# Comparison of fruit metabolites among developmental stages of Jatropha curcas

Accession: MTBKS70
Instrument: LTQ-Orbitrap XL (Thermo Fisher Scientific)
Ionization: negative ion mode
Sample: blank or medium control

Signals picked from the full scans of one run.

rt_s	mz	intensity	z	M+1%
1895	577.047	5.0e4	-	-
1895	188.733	3.5e4	-	-
1895	576.888	3.3e4	-	-
1895	316.947	3.0e4	-	-
1897	220.966	3.7e4	-	-
1899	364.891	4.0e4	-	-
1899	576.113	3.7e4	-	-
1899	728.270	3.5e4	-	-
1901	160.842	3.6e4	-	-
1901	576.953	3.3e4	-	-
1902	319.194	5.7e4	-	-
1902	576.846	3.5e4	-	-
1904	661.389	5.7e4	-	-
1904	1181.435	5.1e4	-	-
1906	577.213	5.3e4	-	-
1910	1137.655	4.0e4	-	-
1911	576.904	4.4e4	-	-
1913	130.992	5.8e4	-	-
1913	700.209	4.8e4	-	-
1913	1053.282	3.8e4	-	-
1913	1042.611	3.7e4	-	-
1915	576.884	5.5e4	-	-
1915	576.998	5.2e4	-	-
1915	220.967	2.9e4	-	-
1917	348.109	5.1e4	-	-
1917	1324.648	4.0e4	-	-
1917	462.909	3.5e4	-	-
1917	943.311	3.4e4	-	-
1917	402.148	3.1e4	-	-
1917	403.145	2.8e4	-	-
1920	573.067	6.5e4	-	-
1920	570.211	5.7e4	-	-
1920	417.092	4.1e4	-	-
1920	389.235	3.3e4	-	-
1922	715.220	4.3e4	-	-
1922	684.468	3.1e4	-	-
1924	220.965	3.7e4	-	-
1924	653.088	3.4e4	-	-
1925	579.230	4.5e4	-	-
1925	218.966	4.1e4	-	-
